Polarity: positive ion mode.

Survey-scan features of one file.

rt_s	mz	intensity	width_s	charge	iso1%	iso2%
540	101.510	4.1e0	5	-	-	-
541	128.956	4.2e1	4	-	-	-
541	159.965	3.1e1	6	-	-	-
541	143.957	2.2e1	7	-	-	-
542	795.318	1.3e1	2	-	-	-
542	140.959	6.1e0	4	-	-	-
542	110.017	4.8e1	4	-	-	-
542	139.983	1.8e1	5	-	-	-
543	425.166	1.1e1	4	-	-	-
543	125.982	5.1e0	7	-	-	-
544	149.973	1.3e1	4	-	-	-
544	147.057	8.1e0	7	-	-	-
544	136.463	4.1e0	3	-	-	-
545	171.992	3.6e1	7	-	-	-
545	121.066	2.0e1	3	-	-	-
545	130.008	9.3e0	4	-	-	-
545	159.966	3.0e1	6	-	-	-
545	258.903	2.0e1	5	-	-	-
546	432.245	8.0e1	5	-	-	-
546	113.968	4.4e1	4	-	-	-
546	112.976	6.1e0	4	-	-	-
547	410.167	6.5e1	8	-	-	-
547	139.014	1.5e1	4	-	-	-
548	141.965	7.1e1	5	-	-	-
549	113.972	4.5e1	7	-	-	-
549	158.006	3.1e1	7	-	-	-
549	153.976	1.7e1	5	-	-	-
549	144.982	1.0e1	3	-	-	-
550	113.019	1.5e1	6	-	-	-
551	236.971	8.1e0	5	-	-	-
551	143.964	2.2e1	7	-	-	-
551	169.975	1.6e1	4	-	-	-
552	404.185	1.5e1	3	-	-	-
552	388.191	6.4e1	4	-	-	-
552	141.957	5.7e1	5	-	-	-
552	143.044	6.1e0	6	-	-	-
553	100.510	3.1e1	42	-	-	-
553	159.971	3.1e1	10	-	-	-
554	128.956	4.0e1	8	-	-	-
554	187.955	1.0e1	4	-	-	-
555	154.992	3.2e1	6	-	-	-
555	236.926	1.1e1	5	-	-	-
556	241.882	3.5e1	4	-	-	-
556	112.516	2.2e1	9	-	-	-
556	158.010	3.2e1	4	-	-	-
557	111.522	3.3e1	23	-	-	-
557	199.985	1.7e1	3	-	-	-
557	102.013	8.6e0	6	-	-	-
557	101.504	3.0e0	5	-	-	-
558	153.978	1.6e1	3	-	-	-
558	100.017	1.0e1	7	-	-	-
559	184.989	6.1e1	5	-	-	-
559	154.960	1.3e1	4	-	-	-
560	236.956	1.7e1	5	-	-	-
561	141.962	7.3e1	12	-	-	-
561	113.967	4.5e1	6	-	-	-
561	139.022	1.6e1	5	-	-	-
561	187.973	1.1e1	6	-	-	-
562	112.520	1.5e1	5	-	-	-
562	110.513	1.1e1	3	-	-	-
562	201.004	1.5e1	4	-	-	-
562	131.971	5.1e0	3	-	-	-
563	128.956	5.1e1	3	-	-	-
563	139.988	2.5e1	6	-	-	-
564	154.990	3.2e1	4	-	-	-
564	117.954	7.1e0	3	-	-	-
565	112.962	1.6e1	3	-	-	-
565	241.878	3.0e1	4	-	-	-
565	158.008	2.8e1	7	-	-	-
565	229.936	5.1e0	4	-	-	-
567	143.001	5.3e0	5	-	-	-
567	184.991	5.7e1	5	-	-	-
568	148.991	5.5e0	4	-	-	-
569	410.783	5.1e0	4	-	-	-
570	112.517	2.0e1	8	-	-	-
571	139.035	1.2e1	5	-	-	-
571	113.017	2.1e1	14	-	-	-
572	102.006	7.8e0	3	-	-	-
572	124.954	7.1e0	6	-	-	-
572	160.979	1.3e1	4	-	-	-
572	176.967	8.1e0	5	-	-	-
572	101.517	5.1e0	4	-	-	-
573	130.016	1.5e1	7	-	-	-
573	146.957	3.0e0	4	-	-	-
573	184.984	5.8e1	10	-	-	-
574	109.972	5.1e0	4	-	-	-
574	144.979	9.1e0	4	-	-	-
574	109.029	6.1e0	4	-	-	-
575	100.011	9.1e0	4	-	-	-
576	113.968	5.0e1	4	-	-	-
576	139.993	2.8e1	4	-	-	-
576	282.904	1.8e1	5	-	-	-
576	151.968	5.1e0	5	-	-	-
577	171.994	3.1e1	4	-	-	-
578	128.944	2.5e1	3	-	-	-
578	165.993	1.4e1	6	-	-	-
578	131.974	1.2e1	7	-	-	-
579	158.005	3.2e1	6	-	-	-
579	183.976	6.1e0	5	-	-	-
579	126.963	9.1e0	6	-	-	-
579	119.050	7.8e0	3	-	-	-
580	139.034	1.4e1	3	-	-	-
581	115.976	1.0e1	3	-	-	-
581	130.972	8.4e1	9	-	-	-
581	111.521	3.2e1	8	-	-	-
581	114.018	7.1e0	3	-	-	-
581	260.886	5.1e0	3	-	-	-
582	141.964	7.1e1	4	-	-	-
582	110.020	6.7e1	51	-	-	-
582	113.962	2.6e1	6	-	-	-
584	100.509	3.3e1	7	-	-	-
584	112.961	1.3e1	3	-	-	-
585	141.007	1.6e1	6	-	-	-
585	223.995	1.3e1	3	-	-	-
586	139.989	2.1e1	6	-	-	-
586	350.254	6.1e0	5	-	-	-
586	128.957	4.5e1	9	-	-	-
587	113.015	1.8e1	5	-	-	-
587	102.027	1.5e1	5	-	-	-
587	304.891	5.4e0	4	-	-	-
588	113.020	1.8e1	6	-	-	-
588	286.902	1.4e1	4	-	-	-
588	160.955	6.1e0	4	-	-	-
590	156.973	2.8e1	4	-	-	-
590	110.519	1.2e1	3	-	-	-
591	111.519	3.4e1	11	-	-	-
591	109.032	3.1e0	4	-	-	-
592	112.515	2.1e1	12	-	-	-
592	130.009	1.5e1	5	-	-	-
593	239.160	6.1e0	4	-	-	-
593	183.079	1.3e1	5	-	-	-
593	129.051	7.9e0	5	-	-	-
593	301.880	4.1e0	3	-	-	-
594	102.091	6.1e0	10	-	-	-
594	113.969	4.8e1	5	-	-	-
594	113.015	1.8e1	5	-	-	-
595	102.027	1.5e1	5	-	-	-
596	130.970	8.7e1	22	-	-	-
596	253.905	5.6e0	3	-	-	-
597	145.926	1.0e1	3	-	-	-
597	195.998	8.1e0	3	-	-	-
597	223.984	1.6e1	7	-	-	-
597	115.977	1.2e1	3	-	-	-
597	110.519	1.1e1	9	-	-	-
597	160.962	6.1e0	7	-	-	-
598	100.512	3.5e1	5	-	-	-
598	182.988	4.3e1	5	-	-	-
598	166.990	4.1e0	5	-	-	-
599	110.020	6.9e1	19	-	-	-
599	101.041	8.4e0	3	-	-	-
602	141.002	1.7e1	2	-	-	-
602	158.012	2.5e1	4	-	-	-
603	241.887	3.7e1	7	-	-	-
603	112.516	2.7e1	11	-	-	-
603	100.014	1.1e1	5	-	-	-
603	112.957	9.8e0	5	-	-	-
603	157.047	5.2e0	4	-	-	-
604	143.962	2.6e1	6	-	-	-
604	145.945	1.4e1	4	-	-	-
605	187.993	7.0e0	6	-	-	-
605	159.982	1.8e1	4	-	-	-
605	437.173	1.2e1	3	-	-	-
606	153.971	1.4e1	7	-	-	-
606	128.954	4.4e1	7	-	-	-
606	111.976	7.1e0	3	-	-	-
607	124.950	8.1e0	4	-	-	-
607	494.780	6.1e0	4	-	-	-
608	350.228	4.1e0	4	-	-	-
608	145.949	1.8e1	2	-	-	-
608	130.015	1.5e1	4	-	-	-
609	156.994	1.1e1	6	-	-	-
609	129.062	1.0e1	6	-	-	-
609	101.505	5.1e0	5	-	-	-
609	159.965	2.7e1	4	-	-	-
609	139.034	1.0e1	3	-	-	-
610	156.970	2.4e1	4	-	-	-
611	113.970	4.8e1	6	-	-	-
611	381.263	1.5e1	5	-	-	-
611	112.971	1.4e1	5	-	-	-
611	147.050	5.9e0	5	-	-	-
611	346.300	1.7e1	4	-	-	-
612	117.944	6.1e0	4	-	-	-
613	100.510	3.6e1	14	-	-	-
613	111.981	1.3e1	5	-	-	-
613	188.972	6.1e0	3	-	-	-
614	114.993	5.1e0	4	-	-	-
614	128.955	4.4e1	5	-	-	-
614	169.985	2.3e1	5	-	-	-
614	730.294	1.1e1	4	-	-	-
615	337.234	4.5e1	5	-	-	-
615	128.964	3.3e1	4	-	-	-
616	112.511	1.0e1	6	-	-	-
616	109.028	8.3e0	4	-	-	-
617	182.977	3.8e1	6	-	-	-
617	100.021	5.1e0	4	-	-	-
617	111.520	4.2e1	13	-	-	-
617	338.243	1.1e1	7	-	-	-
618	159.963	2.4e1	5	-	-	-
618	187.976	1.4e1	5	-	-	-
618	143.051	5.1e0	5	-	-	-
619	111.713	4.1e0	5	-	-	-
619	1032.540	1.7e1	4	-	-	-
619	145.956	1.4e1	5	-	-	-
619	147.964	1.3e1	3	-	-	-
620	141.966	6.9e1	4	-	-	-
620	100.511	4.2e1	8	-	-	-
620	140.995	2.8e1	8	-	-	-
620	156.959	1.6e1	9	-	-	-
621	144.978	9.1e0	4	-	-	-
621	111.518	4.8e1	3	-	-	-
621	353.273	1.4e1	5	-	-	-
621	126.979	8.1e0	3	-	-	-
622	158.005	3.0e1	5	-	-	-
622	382.238	6.7e0	4	-	-	-
622	100.020	9.1e0	2	-	-	-
623	186.010	4.2e0	6	-	-	-
623	454.786	4.1e0	4	-	-	-
624	113.015	2.5e1	6	-	-	-
624	282.910	1.2e1	4	-	-	-
624	102.091	5.1e0	6	-	-	-
625	110.020	8.3e1	17	-	-	-
625	126.971	1.3e1	3	-	-	-
626	117.942	5.8e0	4	-	-	-
626	151.977	3.8e0	4	-	-	-
627	187.948	9.1e0	4	-	-	-
627	112.966	1.1e1	3	-	-	-
627	125.974	5.1e0	3	-	-	-
628	113.968	4.4e1	10	-	-	-
628	176.971	5.2e0	4	-	-	-
629	110.021	7.2e1	3	-	-	-
629	158.011	2.8e1	5	-	-	-
629	165.986	1.2e1	4	-	-	-
629	101.071	1.6e1	5	-	-	-
630	128.958	4.4e1	7	-	-	-
630	111.521	4.3e1	4	-	-	-
631	141.967	7.7e1	6	-	-	-
631	146.959	8.8e0	3	-	-	-
631	142.998	8.1e0	4	-	-	-
632	110.510	5.1e0	6	-	-	-
632	130.972	6.8e1	2	-	-	-
632	113.963	3.9e1	9	-	-	-
633	113.016	2.7e1	8	-	-	-
633	101.511	7.1e0	4	-	-	-
633	111.525	3.9e1	4	-	-	-
633	112.521	2.7e1	5	-	-	-
634	354.290	6.1e0	4	-	-	-
635	159.959	1.5e1	5	-	-	-
635	175.043	6.1e0	4	-	-	-
635	100.511	3.2e1	8	-	-	-
636	182.984	4.7e1	5	-	-	-
636	143.956	2.4e1	4	-	-	-
637	141.966	7.8e1	6	-	-	-
637	113.970	4.3e1	6	-	-	-
637	303.884	1.9e1	6	-	-	-
637	113.013	1.6e1	2	-	-	-
638	518.374	2.5e1	3	-	-	-
638	156.965	2.2e1	8	-	-	-
638	112.513	2.0e1	5	-	-	-
638	144.985	1.5e1	4	-	-	-
639	146.978	1.0e1	5	-	-	-
639	187.964	1.0e1	3	-	-	-
640	699.353	2.1e1	5	-	-	-
640	114.962	5.1e0	4	-	-	-
642	236.950	1.4e1	5	-	-	-
642	313.041	4.1e0	6	-	-	-
642	125.962	5.1e0	3	-	-	-
643	100.016	1.1e1	5	-	-	-
644	130.970	6.5e1	15	-	-	-
644	153.012	5.1e0	4	-	-	-
644	109.016	4.1e0	4	-	-	-
644	100.510	3.8e1	16	-	-	-
644	102.515	6.7e0	3	-	-	-
645	101.065	1.4e1	4	-	-	-
646	117.954	5.1e0	3	-	-	-
647	101.086	1.2e1	4	-	-	-
647	165.982	1.1e1	4	-	-	-
647	146.994	4.3e0	4	-	-	-
647	112.519	2.7e1	9	-	-	-
647	114.997	6.9e0	3	-	-	-
648	139.021	2.1e1	3	-	-	-
648	171.990	2.0e1	5	-	-	-
648	145.961	9.1e0	3	-	-	-
648	141.962	8.4e1	5	-	-	-
648	158.009	2.2e1	3	-	-	-
649	113.967	5.3e1	7	-	-	-
649	115.970	1.2e1	3	-	-	-
649	102.087	7.1e0	5	-	-	-
649	172.975	1.7e1	3	-	-	-
649	113.527	4.1e0	4	-	-	-
650	143.960	3.5e1	3	-	-	-
650	113.018	2.5e1	3	-	-	-
650	130.010	1.4e1	5	-	-	-
651	115.964	1.1e1	4	-	-	-
651	245.897	5.1e0	3	-	-	-
651	182.980	4.7e1	3	-	-	-
651	102.031	1.1e1	3	-	-	-
651	256.910	1.1e1	6	-	-	-
652	113.011	2.0e1	4	-	-	-
652	110.522	1.1e1	5	-	-	-
652	149.981	1.0e1	4	-	-	-
652	183.975	8.4e0	3	-	-	-
655	141.000	2.5e1	6	-	-	-
655	130.968	6.1e1	5	-	-	-
655	143.957	3.1e1	4	-	-	-
656	284.908	1.4e1	6	-	-	-
656	128.951	2.2e1	10	-	-	-
656	287.881	8.1e0	4	-	-	-
656	143.040	6.1e0	3	-	-	-
657	130.014	1.0e1	3	-	-	-
657	101.009	4.1e0	4	-	-	-
657	432.891	5.2e0	7	-	-	-
658	139.023	2.4e1	9	-	-	-
658	184.988	7.6e1	9	-	-	-
658	139.983	2.8e1	4	-	-	-
659	113.967	4.4e1	5	-	-	-
659	158.005	2.4e1	5	-	-	-
659	156.965	1.8e1	5	-	-	-
660	100.510	4.0e1	12	-	-	-
661	110.519	1.0e1	4	-	-	-
661	183.980	1.0e1	7	-	-	-
661	111.522	3.7e1	5	-	-	-
661	142.959	1.0e1	3	-	-	-
663	100.508	4.4e1	3	-	-	-
663	148.959	6.1e0	5	-	-	-
664	166.963	5.1e0	6	-	-	-
664	146.964	3.0e0	5	-	-	-
665	140.992	3.0e1	3	-	-	-
665	154.989	2.7e1	5	-	-	-
665	113.019	2.3e1	11	-	-	-
665	169.980	1.8e1	3	-	-	-
665	101.079	1.5e1	5	-	-	-
666	128.969	1.8e1	11	-	-	-
666	113.967	4.1e1	4	-	-	-
666	112.956	8.8e0	3	-	-	-
667	130.972	5.5e1	6	-	-	-
667	111.981	1.1e1	4	-	-	-
668	124.953	3.0e0	7	-	-	-
668	149.966	1.3e1	6	-	-	-
668	188.972	8.6e0	8	-	-	-
669	130.010	1.3e1	5	-	-	-
669	169.971	1.1e1	5	-	-	-
669	183.984	9.1e0	4	-	-	-
669	223.988	1.7e1	4	-	-	-
669	113.524	8.1e0	5	-	-	-
669	111.913	3.0e0	3	-	-	-
670	186.961	8.6e1	6	-	-	-
670	101.013	8.3e0	5	-	-	-
671	143.962	3.5e1	10	-	-	-
671	141.962	8.7e1	3	-	-	-
671	112.519	2.9e1	11	-	-	-
672	111.522	5.2e1	10	-	-	-
672	258.873	2.2e1	4	-	-	-
672	129.039	1.2e1	7	-	-	-
673	139.988	4.0e1	7	-	-	-
673	102.029	1.6e1	2	-	-	-
673	101.077	1.4e1	3	-	-	-
673	147.975	9.6e0	4	-	-	-
673	107.070	3.0e0	3	-	-	-
673	114.078	3.0e0	5	-	-	-
674	110.020	6.6e1	8	-	-	-
674	185.971	9.1e0	5	-	-	-
675	171.991	1.6e1	10	-	-	-
675	147.964	1.0e1	3	-	-	-
675	101.041	6.1e0	4	-	-	-
676	139.018	1.2e1	7	-	-	-
676	141.964	7.8e1	5	-	-	-
676	140.950	5.7e0	5	-	-	-
677	110.516	1.1e1	5	-	-	-
678	110.958	7.1e0	4	-	-	-
678	163.996	4.1e0	4	-	-	-
678	184.990	8.9e1	6	-	-	-
679	130.969	4.7e1	8	-	-	-
679	100.510	4.2e1	6	-	-	-
679	111.978	1.4e1	3	-	-	-
679	100.512	5.1e1	5	-	-	-
679	158.004	2.3e1	3	-	-	-
679	166.002	8.1e0	3	-	-	-
679	272.909	5.1e0	5	-	-	-
680	304.904	8.1e0	2	-	-	-
680	111.525	5.1e1	6	-	-	-
681	223.995	3.0e1	5	-	-	-
681	113.021	2.9e1	6	-	-	-
681	100.013	1.7e1	7	-	-	-
681	109.020	6.1e0	4	-	-	-
681	1018.973	5.1e0	3	-	-	-
682	115.970	1.5e1	5	-	-	-
682	146.974	5.1e0	6	-	-	-
683	158.008	2.8e1	4	-	-	-
683	101.510	6.1e0	4	-	-	-
683	285.122	4.1e0	4	-	-	-
683	137.070	3.0e0	4	-	-	-
683	521.327	3.0e1	6	-	-	-
683	113.525	4.1e0	4	-	-	-
684	182.975	6.2e1	4	-	-	-
684	186.975	7.1e1	7	-	-	-
684	156.958	1.1e1	5	-	-	-
684	181.984	4.1e0	5	-	-	-
685	254.915	1.1e1	5	-	-	-
685	160.983	8.1e0	3	-	-	-
686	142.979	1.2e1	4	-	-	-
